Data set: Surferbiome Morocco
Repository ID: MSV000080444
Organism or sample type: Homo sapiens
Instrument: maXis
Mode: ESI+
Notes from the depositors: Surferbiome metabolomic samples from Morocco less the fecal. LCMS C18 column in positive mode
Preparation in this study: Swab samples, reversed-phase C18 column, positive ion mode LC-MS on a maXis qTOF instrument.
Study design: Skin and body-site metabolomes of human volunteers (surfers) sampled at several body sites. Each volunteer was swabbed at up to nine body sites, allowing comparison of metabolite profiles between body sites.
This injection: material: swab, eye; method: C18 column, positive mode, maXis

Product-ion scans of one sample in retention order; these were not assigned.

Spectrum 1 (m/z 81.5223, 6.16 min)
79.0202; 100%

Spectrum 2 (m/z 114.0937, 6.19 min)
75.0273; 17%
92.9972; 21%
97.0664; 20%
114.0948; 100%

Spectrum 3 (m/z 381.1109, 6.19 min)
105.0398; 87%
121.1046; 33%
234.0861; 54%
243.0695; 37%
250.0830; 29%
259.0966; 53%
308.0565; 9%
313.2088; 37%
331.2166; 94%
337.1981; 97%
338.2940; 69%
341.2139; 89%
345.1137; 67%
356.1871; 56%
358.0992; 84%
359.2283; 100%
360.2352; 60%
362.3132; 74%
373.2307; 47%

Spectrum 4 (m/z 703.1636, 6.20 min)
149.0926; 48%
177.0105; 42%
239.0881; 38%
324.9124; 57%
337.0995; 53%
337.1798; 39%
340.2198; 39%
357.1632; 33%
360.2503; 39%
364.1962; 38%
365.1397; 100%
385.1881; 43%
387.0975; 33%
387.1447; 37%
389.0578; 33%
389.1396; 34%
389.9892; 33%
400.0157; 37%
407.0539; 34%
409.0271; 38%
585.2694; 41%
661.1994; 39%

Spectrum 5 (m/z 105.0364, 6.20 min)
99.6886; 3%
105.0367; 100%

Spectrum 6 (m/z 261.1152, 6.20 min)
174.0687; 50%
174.0871; 21%
184.1030; 46%
187.0805; 55%
227.1673; 36%
244.1243; 50%
249.1001; 36%
261.1125; 100%

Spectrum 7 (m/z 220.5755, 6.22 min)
97.0664; 34%
105.0447; 67%
162.1252; 49%
179.1033; 28%
181.0559; 22%
183.1267; 33%
187.0261; 46%
191.9569; 41%
209.0646; 100%

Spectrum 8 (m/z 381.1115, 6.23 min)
99.0545; 27%
167.0110; 50%
169.0156; 36%
181.0827; 35%
211.0691; 23%
237.1925; 57%
239.8695; 14%
264.2834; 44%
313.1433; 20%
313.2172; 26%
338.1041; 41%
339.2344; 18%
341.2121; 67%
342.0704; 51%
356.1948; 41%
357.2009; 28%
359.0931; 19%
363.3170; 46%
367.2641; 39%
377.4439; 13%
379.2108; 49%
381.1095; 100%

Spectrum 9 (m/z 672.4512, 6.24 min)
101.1067; 16%
149.0623; 22%
163.0768; 32%
163.1038; 15%
164.0827; 15%
176.1389; 15%
203.1273; 28%
261.1293; 16%
315.1230; 35%
315.1904; 15%
316.1349; 16%
337.1055; 44%
338.1004; 16%
356.0775; 16%
357.1348; 29%
365.1365; 100%
366.1419; 38%
407.0517; 15%
467.1086; 14%
561.0529; 17%
577.2425; 15%
672.4540; 99%

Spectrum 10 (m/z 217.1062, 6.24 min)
105.0351; 100%
149.1000; 18%
156.9409; 18%
160.9909; 16%
161.9988; 29%
165.0950; 16%
171.0321; 12%
179.0052; 40%
181.0025; 22%
181.1282; 15%
195.0539; 20%
197.0132; 18%
198.0133; 10%
202.1324; 26%
202.2143; 7%
214.0483; 18%
215.0265; 18%
217.1073; 42%

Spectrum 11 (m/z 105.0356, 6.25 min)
81.0154; 42%
92.0203; 38%
105.0385; 100%

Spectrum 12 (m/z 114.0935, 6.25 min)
94.0160; 9%
111.8683; 3%
114.0938; 100%

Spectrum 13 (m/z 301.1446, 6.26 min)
114.0954; 68%
153.1000; 44%
205.0853; 53%
211.1415; 55%
241.1398; 51%
245.0791; 46%
247.2685; 39%
254.2500; 45%
257.2541; 33%
265.1440; 55%
265.1829; 44%
267.2651; 51%
272.9987; 47%
283.1781; 46%
283.2517; 61%
299.1661; 50%
301.1430; 100%

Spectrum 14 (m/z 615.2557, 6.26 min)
160.9936; 10%
163.0405; 9%
260.9529; 9%
283.3287; 12%
301.0981; 10%
301.1381; 9%
305.1437; 10%
306.1167; 9%
327.3108; 11%
337.1060; 100%
338.1094; 15%
351.2193; 12%
371.1642; 9%
401.1423; 16%
416.0689; 10%
417.0629; 10%
440.8151; 10%
462.1217; 8%
553.1339; 11%
576.2215; 9%
578.0027; 10%
595.0587; 8%

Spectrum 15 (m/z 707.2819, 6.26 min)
126.0276; 16%
173.1392; 11%
177.1139; 19%
209.0325; 13%
233.1749; 14%
292.1526; 13%
337.1071; 23%
359.1538; 14%
365.1364; 100%
366.1460; 24%
381.2928; 19%
390.0330; 12%
395.2440; 21%
408.0602; 12%
409.0518; 13%
410.0640; 13%
419.1684; 17%
427.0803; 21%
433.0659; 15%
506.1899; 14%
705.2236; 12%
707.2770; 15%

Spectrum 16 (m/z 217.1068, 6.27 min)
88.9610; 6%
93.0664; 29%
105.0366; 100%
135.9681; 20%
151.9486; 26%
162.9288; 13%
169.9551; 23%
174.9539; 20%
181.0856; 6%
195.0457; 22%
197.0131; 27%
215.0302; 19%
217.1056; 56%

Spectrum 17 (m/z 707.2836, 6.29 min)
105.0379; 14%
149.0637; 15%
335.0556; 15%
337.1021; 31%
338.1136; 15%
365.1397; 100%
365.1917; 23%
365.8981; 13%
366.1433; 47%
366.1973; 15%
391.0385; 18%
395.1372; 14%
395.2558; 21%
409.0514; 13%
451.0866; 13%
533.0989; 19%
590.0456; 13%
608.2375; 12%
636.8682; 15%
645.5308; 17%
687.0666; 16%
689.0219; 17%

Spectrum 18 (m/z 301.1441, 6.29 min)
109.0336; 25%
127.1144; 27%
149.0613; 32%
160.9935; 22%
177.0213; 26%
200.1760; 33%
203.0322; 21%
209.1129; 35%
211.2108; 41%
222.8056; 28%
235.9697; 22%
238.1396; 34%
249.1475; 28%
267.1610; 25%
280.1855; 37%
280.9147; 24%
283.0276; 26%
283.1730; 52%
284.1624; 33%
296.0113; 25%
299.1282; 28%
301.1463; 100%

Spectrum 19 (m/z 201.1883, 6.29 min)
103.0731; 46%
116.9777; 37%
146.9646; 67%
158.9595; 50%
161.1045; 44%
183.1780; 48%
198.8787; 11%
201.1898; 100%

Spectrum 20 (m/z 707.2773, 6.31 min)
105.0399; 21%
111.0813; 18%
147.0271; 15%
249.0500; 14%
249.1127; 17%
285.0729; 18%
286.0249; 15%
302.1023; 18%
319.1979; 21%
337.1089; 52%
338.1077; 20%
365.1362; 100%
383.1772; 17%
390.9792; 16%
395.0539; 17%
397.0635; 15%
409.0514; 19%
520.1800; 14%
530.1240; 18%
627.0585; 16%
643.2192; 17%
705.2306; 20%

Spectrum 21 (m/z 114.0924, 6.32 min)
84.9499; 27%
114.0934; 100%

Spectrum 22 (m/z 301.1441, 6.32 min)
125.1009; 14%
139.0742; 42%
151.1654; 40%
173.0580; 22%
193.1927; 32%
241.1180; 27%
265.1470; 36%
281.1111; 24%
286.0316; 27%
299.2140; 21%
299.2380; 28%
301.1404; 100%

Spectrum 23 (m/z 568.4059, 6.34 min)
99.0823; 73%
157.1253; 64%
181.0802; 64%
215.0617; 61%
215.1637; 56%
227.1976; 57%
229.1313; 61%
235.1003; 71%
306.0158; 71%
311.1874; 56%
335.0483; 67%
337.1094; 64%
365.1472; 69%
381.1724; 61%
381.2422; 82%
382.0577; 57%
400.0879; 57%
409.1040; 60%
553.4096; 58%
555.0475; 68%
557.4854; 65%
568.4116; 100%

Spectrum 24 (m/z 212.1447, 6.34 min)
84.9592; 12%
105.0336; 35%
119.1158; 3%
123.0551; 15%
135.1072; 17%
140.0828; 12%
149.0616; 100%
150.0677; 9%
151.0726; 20%
169.0933; 10%
170.1001; 11%
171.1077; 16%
195.1734; 13%
212.1460; 25%

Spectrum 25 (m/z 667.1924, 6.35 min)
177.1140; 22%
272.2209; 17%
283.9447; 19%
322.1421; 21%
337.1108; 17%
338.1118; 17%
351.1259; 25%
353.0823; 100%
354.0883; 45%
355.2857; 23%
366.1454; 18%
437.2041; 16%
466.9416; 15%
473.1344; 18%
484.1281; 17%
511.5394; 17%
593.3434; 20%
618.1166; 16%
630.2939; 17%
634.4027; 24%
647.3403; 17%
665.4308; 17%

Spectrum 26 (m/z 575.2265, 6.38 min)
89.0623; 36%
149.0565; 24%
169.0106; 29%
203.0040; 31%
233.0809; 28%
234.0895; 33%
243.1690; 31%
261.1095; 25%
262.1102; 29%
265.1117; 28%
337.1077; 79%
338.1118; 44%
364.9786; 34%
365.1344; 100%
367.1464; 29%
371.1604; 28%
387.1842; 24%
388.0804; 25%
407.0482; 25%
432.2638; 34%
444.9984; 28%
573.3555; 28%

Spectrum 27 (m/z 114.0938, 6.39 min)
112.9644; 30%
113.9671; 26%
114.0678; 34%
114.0931; 100%
114.1103; 51%

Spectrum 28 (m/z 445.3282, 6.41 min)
86.0971; 57%
115.0763; 60%
117.0943; 57%
132.1054; 93%
132.1270; 50%
175.1345; 88%
176.1391; 80%
205.1564; 63%
221.1915; 48%
228.2085; 58%
233.1796; 100%
242.2802; 54%
265.1569; 67%
333.1082; 56%
338.1117; 56%
387.1606; 52%
389.0521; 58%
389.1684; 51%
408.0634; 55%
419.1849; 66%
429.2520; 50%
443.3463; 91%

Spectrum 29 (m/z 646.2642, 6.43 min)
149.0631; 75%
150.0701; 26%
207.0284; 24%
242.2802; 18%
262.2034; 22%
287.1288; 18%
296.9765; 16%
307.1574; 16%
315.1259; 26%
316.1219; 18%
332.2272; 17%
333.2134; 19%
333.9722; 20%
335.2012; 18%
337.1050; 100%
365.1414; 17%
434.0881; 17%
437.2081; 18%
449.8336; 25%
477.9979; 22%
481.2150; 18%
491.0410; 20%

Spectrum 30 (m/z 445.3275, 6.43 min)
101.0728; 30%
105.0379; 26%
117.0938; 32%
132.1022; 100%
169.0932; 41%
175.1335; 58%
233.1840; 29%
233.2477; 33%
263.1377; 27%
273.0807; 44%
301.0359; 30%
337.1051; 26%
343.0236; 33%
371.1488; 33%
385.1762; 26%
398.2292; 35%
407.0557; 27%
408.0666; 26%
419.1842; 30%
427.3102; 26%
438.1974; 26%
443.3223; 27%

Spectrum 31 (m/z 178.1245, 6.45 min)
91.0542; 22%
107.0623; 5%
115.9564; 13%
117.9081; 12%
119.0494; 19%
132.1429; 30%
142.0967; 19%
146.0357; 11%
147.0440; 19%
157.8586; 2%
178.1244; 100%

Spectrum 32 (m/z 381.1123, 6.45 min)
125.0919; 63%
141.0560; 74%
177.1111; 63%
211.0950; 48%
232.0832; 48%
295.1976; 72%
299.1967; 42%
310.8190; 54%
321.1327; 38%
323.1806; 57%
327.1953; 22%
327.3788; 17%
331.2276; 74%
335.2773; 37%
339.0769; 59%
341.2162; 42%
359.2362; 39%
379.3311; 71%
381.1078; 100%

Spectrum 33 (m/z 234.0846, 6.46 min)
149.1170; 55%
179.0501; 44%
202.1380; 63%
207.1769; 28%
212.1505; 100%
212.9619; 63%
219.2061; 40%
234.0850; 61%

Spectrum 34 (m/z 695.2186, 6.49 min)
105.0336; 35%
249.1124; 34%
255.0551; 34%
315.0381; 32%
336.1181; 34%
337.1113; 91%
338.1182; 42%
343.0485; 31%
353.0736; 42%
365.1371; 45%
371.0867; 31%
373.0767; 34%
378.1542; 35%
381.1186; 87%
381.1598; 100%
384.1422; 69%
458.2274; 31%
508.0910; 40%
519.9979; 37%
637.3132; 31%
674.3640; 37%
693.2689; 32%

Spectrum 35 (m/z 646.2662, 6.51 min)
117.0957; 15%
149.0618; 62%
221.0432; 15%
250.0514; 14%
308.0214; 12%
315.1304; 23%
316.1268; 13%
323.2304; 11%
333.2418; 13%
337.0372; 11%
337.1062; 100%
338.1037; 11%
353.0836; 11%
357.1479; 13%
365.1411; 47%
367.2561; 12%
389.1336; 11%
399.1969; 12%
456.8839; 14%
467.3615; 13%
565.2411; 12%
627.0229; 11%

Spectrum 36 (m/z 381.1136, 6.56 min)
105.0705; 80%
149.9387; 59%
151.0971; 76%
173.1340; 59%
181.0775; 57%
182.1008; 52%
218.0806; 45%
233.0808; 57%
234.9357; 52%
280.1190; 65%
328.9672; 63%
329.2052; 49%
331.2208; 69%
341.2232; 95%
345.2841; 58%
348.1082; 64%
356.0639; 100%
359.2220; 49%
362.1171; 55%
363.3114; 77%
364.3560; 51%
379.2654; 53%

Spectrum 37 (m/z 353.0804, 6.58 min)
141.1269; 41%
147.0922; 66%
151.0994; 43%
161.0994; 54%
207.0025; 34%
208.0305; 42%
231.0428; 41%
236.1345; 45%
242.2800; 31%
282.0351; 46%
293.2168; 23%
307.2548; 22%
309.2616; 28%
310.2867; 23%
313.2965; 37%
319.2228; 54%
331.2169; 76%
331.3073; 38%
349.2251; 38%
351.1334; 33%
351.2113; 31%
353.0804; 100%

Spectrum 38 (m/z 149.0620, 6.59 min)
95.9319; 17%
105.0371; 60%
106.0385; 6%
107.8495; 12%
107.9507; 8%
117.9773; 8%
121.0478; 13%
121.1003; 12%
149.0617; 100%

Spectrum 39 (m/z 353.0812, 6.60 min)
93.0357; 37%
101.0468; 48%
101.0658; 56%
117.0744; 38%
118.0313; 40%
119.0940; 28%
131.1395; 4%
151.0970; 42%
231.8926; 39%
267.1122; 39%
271.2507; 28%
275.0815; 24%
285.1381; 35%
311.1451; 45%
331.2567; 54%
331.3061; 100%
335.2265; 24%
337.2119; 47%
351.1854; 24%
351.2473; 35%

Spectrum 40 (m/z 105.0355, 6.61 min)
104.1089; 33%
105.0350; 40%
105.0745; 100%

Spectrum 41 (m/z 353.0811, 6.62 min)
85.1039; 47%
117.0765; 46%
127.0942; 48%
146.0911; 30%
155.1902; 20%
195.1289; 27%
207.0855; 42%
224.8635; 43%
296.1993; 49%
306.2313; 25%
325.1672; 21%
331.1916; 30%
331.2242; 30%
331.3035; 100%
334.2991; 62%
337.1400; 42%
337.2020; 28%
351.1744; 15%
351.2186; 29%
351.2526; 41%
351.2973; 39%
353.0768; 47%

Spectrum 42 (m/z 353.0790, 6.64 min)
99.0644; 72%
129.0806; 33%
161.9406; 4%
166.0900; 25%
179.1007; 32%
196.0684; 30%
205.0508; 20%
231.0940; 27%
235.0299; 22%
245.2313; 28%
313.2980; 33%
315.1938; 25%
317.0918; 35%
331.3034; 33%
332.2993; 66%
334.2989; 15%
351.1891; 70%
351.2194; 31%
353.0790; 100%

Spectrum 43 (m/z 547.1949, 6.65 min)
127.9606; 7%
181.0720; 6%
233.0783; 18%
244.1213; 7%
278.1891; 7%
337.1071; 100%
337.1689; 6%
338.1113; 31%
338.1423; 6%
339.1465; 7%
371.0718; 7%
391.0437; 7%
409.0593; 5%
421.0624; 5%
431.0655; 5%
503.2240; 6%
511.1701; 6%
527.9705; 6%
541.1835; 6%
545.0795; 5%
545.3628; 6%
545.4091; 6%

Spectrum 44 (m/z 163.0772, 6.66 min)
105.0331; 100%
106.0446; 30%
115.9650; 15%
131.0484; 39%
163.0808; 56%

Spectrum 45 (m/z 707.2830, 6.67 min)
184.1396; 15%
190.0942; 17%
219.0678; 11%
235.0787; 15%
272.0829; 15%
327.2997; 11%
330.9781; 12%
334.0991; 13%
337.1067; 29%
338.1077; 13%
339.4175; 13%
364.9782; 11%
365.1372; 100%
366.1423; 30%
369.8094; 12%
391.0460; 12%
393.0415; 12%
408.0750; 11%
670.1749; 16%
672.0081; 12%
687.1494; 12%
705.4604; 12%

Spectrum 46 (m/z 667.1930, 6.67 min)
109.1020; 19%
219.2326; 20%
277.0399; 23%
301.2115; 19%
311.2923; 18%
313.1328; 22%
316.0732; 18%
321.0045; 17%
337.1007; 32%
338.0968; 20%
339.0990; 16%
350.3031; 22%
353.0837; 100%
354.0883; 70%
365.1426; 19%
372.2024; 23%
407.0437; 16%
623.0529; 20%
663.3972; 18%
663.4389; 22%
664.5058; 21%
665.3926; 18%

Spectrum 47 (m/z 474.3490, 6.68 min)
89.0640; 40%
101.0967; 59%
116.9195; 49%
117.0983; 56%
118.0960; 44%
130.1601; 59%
132.1041; 100%
175.1372; 44%
195.1566; 76%
233.1747; 35%
234.1818; 42%
244.2300; 45%
267.0569; 36%
273.1298; 40%
315.2151; 41%
339.1246; 43%
365.1377; 59%
388.1113; 37%
409.2484; 40%
425.2947; 47%
454.1607; 36%
472.3473; 42%

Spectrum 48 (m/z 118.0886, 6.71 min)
76.9332; 15%
118.0883; 100%

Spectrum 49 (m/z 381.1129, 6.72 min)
137.0966; 36%
161.0941; 48%
171.1125; 29%
198.0158; 30%
211.0948; 30%
242.2796; 41%
257.0718; 39%
271.1324; 22%
285.0706; 26%
289.1426; 48%
297.1643; 15%
304.1022; 22%
342.2097; 31%
356.1943; 12%
359.2207; 17%
363.3164; 100%
365.2892; 25%
373.2419; 34%
381.1075; 65%

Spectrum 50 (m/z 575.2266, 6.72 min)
77.0361; 36%
117.0935; 42%
149.0634; 31%
166.0975; 35%
176.9654; 33%
203.1508; 34%
233.0712; 29%
259.0708; 24%
261.1097; 25%
263.1210; 24%
319.1478; 38%
337.1090; 100%
338.1146; 33%
365.1346; 34%
366.1371; 60%
366.1749; 26%
369.9962; 24%
387.1402; 30%
413.2022; 34%
495.0477; 31%
544.2625; 25%
573.4893; 31%

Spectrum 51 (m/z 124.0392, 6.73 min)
77.0902; 30%
82.0203; 91%
91.0275; 100%
115.9691; 54%

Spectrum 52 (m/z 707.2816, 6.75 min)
111.9650; 8%
125.0319; 8%
164.9163; 8%
213.0577; 6%
234.2109; 9%
337.1046; 20%
360.1976; 8%
362.2377; 7%
365.1412; 100%
366.1440; 10%
367.1420; 6%
368.1484; 7%
393.9562; 7%
394.9630; 6%
396.0580; 8%
427.0592; 6%
467.0311; 8%
471.2203; 6%
516.1212; 9%
623.9810; 10%
683.0494; 7%
705.4550; 7%

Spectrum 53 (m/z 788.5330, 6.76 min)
87.0495; 23%
145.0836; 17%
157.1277; 22%
242.9704; 17%
278.0432; 17%
349.0021; 32%
385.1836; 16%
416.0887; 21%
423.3333; 17%
423.3783; 17%
438.9384; 24%
440.9898; 25%
447.0087; 19%
449.0002; 17%
479.1237; 23%
563.1594; 19%
564.1882; 17%
569.4792; 29%
651.5794; 16%
692.8721; 25%
749.8641; 17%
788.5380; 100%

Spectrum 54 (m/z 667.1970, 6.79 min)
133.0837; 25%
143.0889; 25%
177.1190; 20%
220.9755; 25%
243.1408; 31%
281.1776; 29%
315.1197; 25%
337.1002; 96%
338.1113; 21%
351.1200; 61%
353.0812; 100%
354.0883; 47%
355.0878; 71%
355.2782; 30%
357.3286; 21%
365.1338; 27%
366.1398; 22%
409.2603; 20%
447.0212; 21%
663.4803; 21%
664.4708; 21%
665.4730; 32%

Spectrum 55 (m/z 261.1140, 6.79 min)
149.0635; 97%
179.1352; 20%
185.0415; 17%
204.0842; 100%
243.0137; 31%
244.1430; 71%

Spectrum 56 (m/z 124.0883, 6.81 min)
123.0461; 35%
124.0387; 100%
124.0885; 81%

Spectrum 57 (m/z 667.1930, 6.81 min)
108.0931; 46%
255.2395; 36%
290.7913; 33%
316.0130; 32%
317.0528; 29%
325.2422; 27%
337.1082; 33%
338.1146; 29%
341.3721; 26%
351.1250; 30%
353.0781; 100%
355.0828; 44%
355.2865; 28%
432.0069; 29%
434.0959; 27%
437.1868; 28%
547.1141; 32%
628.3331; 27%
628.5375; 30%
636.0300; 31%
645.1008; 33%
664.4761; 27%

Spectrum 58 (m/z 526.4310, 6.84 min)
89.0627; 46%
105.0418; 31%
113.1332; 28%
127.1501; 31%
177.0527; 27%
191.0957; 40%
207.1166; 31%
239.1709; 29%
241.0714; 34%
247.0617; 29%
267.0176; 31%
272.9751; 28%
327.2055; 28%
337.1073; 68%
338.1039; 27%
389.0435; 32%
414.8242; 27%
475.9913; 46%
496.2249; 31%
507.2672; 29%
509.4034; 58%
526.4341; 100%

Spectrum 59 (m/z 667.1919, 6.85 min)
136.8872; 13%
157.1225; 16%
213.0488; 12%
251.1875; 13%
284.9330; 15%
292.2199; 16%
330.0923; 14%
336.9643; 12%
337.1066; 38%
338.1093; 15%
348.2002; 12%
351.1210; 23%
353.0789; 100%
353.1397; 16%
354.0845; 15%
356.0856; 11%
372.9425; 11%
397.1779; 16%
569.1183; 13%
661.7307; 12%
663.4577; 13%
664.4669; 27%

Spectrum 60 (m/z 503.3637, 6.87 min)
117.0948; 100%
146.1222; 58%
175.1325; 38%
204.1637; 37%
227.0625; 36%
233.1746; 41%
262.1935; 43%
275.0813; 24%
334.0953; 38%
335.0006; 24%
337.1149; 37%
349.2621; 37%
402.2213; 45%
404.0213; 31%
426.3159; 21%
444.2140; 9%
445.2410; 26%
448.0094; 31%
460.3622; 31%
485.3484; 27%
493.8326; 26%
501.3706; 33%

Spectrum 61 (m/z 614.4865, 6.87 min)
113.1354; 28%
121.0609; 30%
177.1137; 41%
195.0399; 28%
222.1531; 30%
268.1396; 31%
313.8084; 32%
325.8663; 28%
329.2625; 27%
337.1053; 55%
338.1566; 34%
344.9993; 33%
353.0765; 27%
389.0555; 27%
445.2285; 30%
448.0136; 30%
451.2170; 31%
513.0413; 28%
575.2477; 32%
580.0874; 30%
599.3861; 29%
614.4791; 100%

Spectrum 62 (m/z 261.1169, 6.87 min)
134.0670; 8%
135.0562; 42%
139.0845; 57%
141.0891; 73%
143.1055; 51%
184.1044; 85%
208.1193; 100%
225.1138; 53%
226.9068; 51%
237.0363; 71%
243.1656; 47%

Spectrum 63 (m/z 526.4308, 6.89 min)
85.1038; 57%
89.0602; 77%
103.0749; 71%
140.0049; 61%
168.1843; 78%
177.1109; 57%
213.0372; 57%
213.0575; 53%
213.1127; 58%
227.0864; 74%
283.1742; 55%
290.1272; 62%
315.3030; 52%
327.2043; 100%
337.1049; 80%
338.1229; 61%
340.1097; 70%
350.7718; 75%
363.1346; 62%
510.4195; 52%
511.4170; 63%
526.4332; 91%
